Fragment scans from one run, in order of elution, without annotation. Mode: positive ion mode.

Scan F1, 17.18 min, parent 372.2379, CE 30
88.112:100 59.060:27 103.398:22 83.941:22 101.833:21 137.390:21 185.650:21

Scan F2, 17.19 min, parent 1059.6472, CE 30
119.086:100 341.855:25 718.115:21 244.963:21

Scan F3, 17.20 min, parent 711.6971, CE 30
88.112:100

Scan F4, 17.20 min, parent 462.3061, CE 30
88.112:100 102.128:35 387.720:25 59.060:24

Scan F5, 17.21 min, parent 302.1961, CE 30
88.218:100 81.970:91 105.614:88 97.581:80 158.538:76

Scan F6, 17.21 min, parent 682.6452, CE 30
88.112:100 575.067:31 535.763:30 614.489:29 317.938:28

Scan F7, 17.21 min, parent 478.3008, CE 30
88.112:100

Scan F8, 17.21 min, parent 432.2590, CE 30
88.112:100 59.060:22 355.288:17 115.076:16

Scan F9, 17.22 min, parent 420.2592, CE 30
61.706:100 59.060:99 60.198:98 228.304:97 57.561:89 336.559:89 209.793:88 88.112:86 71.133:82 108.599:80

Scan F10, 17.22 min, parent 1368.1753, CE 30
339.289:100 340.294:44 406.310:30

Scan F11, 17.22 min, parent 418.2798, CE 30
88.112:100 120.155:36 68.804:32 153.056:31 245.359:31

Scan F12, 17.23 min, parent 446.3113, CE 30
88.112:100 102.128:36 59.060:21 194.090:20

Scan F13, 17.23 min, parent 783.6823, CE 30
166.123:100 255.729:100 99.957:98 290.096:98 135.862:94 408.306:91

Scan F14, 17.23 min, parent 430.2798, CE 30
88.112:100 102.128:33 306.051:25 261.711:25

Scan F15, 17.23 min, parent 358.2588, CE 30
88.112:100 102.128:44 56.856:32 255.798:31 145.759:31 90.677:29 87.645:29 53.502:27

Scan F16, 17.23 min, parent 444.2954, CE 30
88.112:100 59.060:27 69.947:24 196.232:24

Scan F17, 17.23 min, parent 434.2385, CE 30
88.112:100 59.060:45 78.779:26 211.693:26 91.457:26 183.763:23

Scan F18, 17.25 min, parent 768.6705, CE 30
243.926:100 164.009:96 187.871:90 233.019:89 398.724:87 140.039:85 604.273:80

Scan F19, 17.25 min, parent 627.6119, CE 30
250.252:100 251.256:100 609.596:73 268.264:45 286.273:36 269.266:33 252.261:30 239.257:27 287.276:26 88.112:17 174.089:15 88.906:13

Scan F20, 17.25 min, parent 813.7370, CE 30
88.112:100 672.597:46 184.073:30 250.252:24 89.116:23 132.095:10

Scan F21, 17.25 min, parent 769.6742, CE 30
300.005:100 227.818:97 107.639:87

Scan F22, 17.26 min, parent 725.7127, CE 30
102.128:100 94.804:37 139.572:33 105.795:31 78.393:31

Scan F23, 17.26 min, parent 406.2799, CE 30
88.112:100 59.060:39 150.132:39 169.561:38 60.220:35 91.268:32 156.364:31

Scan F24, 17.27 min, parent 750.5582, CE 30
88.112:100

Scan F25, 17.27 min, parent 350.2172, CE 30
84.939:100 141.855:88 140.649:87 236.332:87 63.393:85 92.755:80

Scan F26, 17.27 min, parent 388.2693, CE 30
88.112:100 57.198:13 88.689:12 82.079:11 188.737:11 102.128:11 52.485:11

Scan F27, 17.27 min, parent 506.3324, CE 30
88.112:100 59.061:30 170.834:19 299.732:17

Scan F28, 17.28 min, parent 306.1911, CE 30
65.811:100 292.203:98 50.908:95 227.112:89 68.733:79

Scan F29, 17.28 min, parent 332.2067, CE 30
88.112:100 169.086:68 138.121:51 202.840:49

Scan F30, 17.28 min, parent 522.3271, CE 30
88.112:100 101.128:43 99.044:35 84.909:31

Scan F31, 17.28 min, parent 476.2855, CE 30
88.112:100 59.060:61 74.096:43 241.784:33 307.258:31 156.947:31 156.106:30

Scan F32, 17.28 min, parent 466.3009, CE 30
88.112:100 122.677:82 62.610:78 232.631:73 58.458:69

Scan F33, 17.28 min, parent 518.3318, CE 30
88.112:100 102.128:59 59.061:47 97.064:28 140.920:26 271.724:26 276.347:26

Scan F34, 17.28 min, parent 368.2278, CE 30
259.192:100 51.913:99 83.671:97 62.177:94 55.457:94 51.749:93 51.674:87 314.361:86

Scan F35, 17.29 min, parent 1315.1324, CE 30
691.547:100 646.574:50 907.856:24 369.141:19

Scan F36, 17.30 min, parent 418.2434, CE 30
88.112:100 102.128:52 59.060:30 89.971:30

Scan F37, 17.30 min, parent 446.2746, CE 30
88.112:100 102.128:46 59.060:17 218.821:17

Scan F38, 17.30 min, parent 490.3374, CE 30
88.112:100 59.060:50 86.942:25 324.248:23

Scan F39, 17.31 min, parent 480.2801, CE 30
88.112:100 231.139:21 130.484:20 180.244:20

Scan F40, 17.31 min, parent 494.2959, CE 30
102.128:100 88.112:72 80.945:60 115.940:54 450.932:52 83.060:50

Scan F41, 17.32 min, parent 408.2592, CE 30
97.065:100 64.033:69 195.122:63 85.914:62

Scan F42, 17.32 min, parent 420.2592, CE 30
59.060:100 88.111:69 73.531:62 199.286:61 95.943:56 80.793:53

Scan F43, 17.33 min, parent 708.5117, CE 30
495.267:100 551.329:94 607.392:77 663.458:37 272.167:11 489.987:10 439.204:9

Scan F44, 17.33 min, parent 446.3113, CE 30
88.112:100 102.128:27 59.060:20 121.101:15

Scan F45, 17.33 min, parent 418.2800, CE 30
88.112:100 102.128:36 85.092:30 185.830:28 59.060:26

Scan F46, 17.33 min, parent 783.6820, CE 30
88.112:100 184.073:18 338.332:13 239.088:12 370.856:11

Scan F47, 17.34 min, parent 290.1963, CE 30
169.086:100 224.732:28

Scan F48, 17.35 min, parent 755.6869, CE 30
184.074:100 300.774:90 326.584:85 353.759:79 93.300:79 120.605:78

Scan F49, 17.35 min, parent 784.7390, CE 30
88.112:100 184.074:6

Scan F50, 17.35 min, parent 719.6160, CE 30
719.615:100 79.958:6 659.593:3 539.477:1 80.069:1 627.358:1

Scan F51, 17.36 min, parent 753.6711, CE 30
184.073:100 683.192:68 117.953:66 88.112:66 219.925:56

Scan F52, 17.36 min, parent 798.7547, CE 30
250.253:100 251.256:91 618.609:31 252.260:26 238.253:22 102.128:18 239.257:13 617.602:12 620.625:11 269.267:6 636.627:6 268.262:6 619.613:5 184.074:4 606.610:4

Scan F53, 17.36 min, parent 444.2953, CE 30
88.112:100 76.057:29 72.089:25 79.981:24

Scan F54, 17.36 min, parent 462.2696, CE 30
88.112:100 102.128:51 59.061:36 123.080:35 226.845:33 99.044:32 315.772:28 97.064:28 288.267:27

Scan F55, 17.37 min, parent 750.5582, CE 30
88.112:100

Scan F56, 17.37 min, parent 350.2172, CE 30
101.659:100 194.536:91 114.535:89 72.986:88 54.404:88 79.485:79

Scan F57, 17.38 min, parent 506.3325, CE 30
88.112:100 75.539:27 100.140:27 58.632:27 54.855:26 53.969:26 158.490:25

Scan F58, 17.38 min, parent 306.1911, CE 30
61.490:100 103.372:94 175.579:93

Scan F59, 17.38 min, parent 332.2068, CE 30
123.081:100 222.719:90 198.823:81 93.573:72 111.080:70

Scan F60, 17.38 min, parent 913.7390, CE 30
152.779:100 479.710:92 121.101:88 866.404:88 261.657:84

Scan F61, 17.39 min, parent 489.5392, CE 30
88.112:100 59.060:91 230.636:28 188.783:23 208.515:23 87.403:21

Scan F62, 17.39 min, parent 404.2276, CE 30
88.112:100 74.097:37 314.694:30 306.974:28 96.893:27

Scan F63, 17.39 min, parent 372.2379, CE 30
88.112:100 102.128:35 345.598:28 69.070:25 175.401:24 184.492:23 98.381:23 187.596:23 104.392:22 114.516:22 183.417:22 87.469:20

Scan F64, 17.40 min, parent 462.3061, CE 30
88.112:100 102.128:72 59.060:49 60.081:40 218.116:37 408.844:35 138.855:33 301.006:30

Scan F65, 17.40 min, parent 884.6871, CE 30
794.610:100 184.072:48 500.052:46 162.839:38

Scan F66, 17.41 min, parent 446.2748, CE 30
88.112:100 102.127:44 173.891:18 56.435:17

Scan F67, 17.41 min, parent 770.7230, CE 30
365.306:100 727.545:23 406.305:21 81.070:15

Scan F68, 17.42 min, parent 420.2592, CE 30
59.060:100 88.112:89 81.294:72 195.836:70 69.109:64

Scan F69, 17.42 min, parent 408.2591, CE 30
97.065:100 195.122:82 204.665:70 97.830:67 68.133:64

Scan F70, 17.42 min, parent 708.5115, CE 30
551.327:100 607.393:87 495.264:83 663.458:46 552.333:13 496.271:12 626.496:10

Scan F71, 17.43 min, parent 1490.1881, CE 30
605.585:100 353.304:67 660.232:22 970.469:18 234.845:17

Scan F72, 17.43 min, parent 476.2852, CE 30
88.112:100 59.060:69 74.071:50 224.102:49 191.068:45 392.928:42

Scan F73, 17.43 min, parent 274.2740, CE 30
274.274:100 87.034:13 113.059:12 218.946:12

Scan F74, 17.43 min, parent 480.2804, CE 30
88.112:100 97.919:26 59.060:26 69.039:23

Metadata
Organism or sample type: Caenorhabditis elegans
Mass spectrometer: Thermo Orbitrap ID-X Tribrid
Method: positive mode lipidomics, C18
Time: day 1 adult
Genotype: osm-8(dr170) mutant
Medium: NGM plates with OP50, 51 mM NaCl
Material: whole worms (day 1 adults)
Run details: sample source: C.Elegans tissue
Title: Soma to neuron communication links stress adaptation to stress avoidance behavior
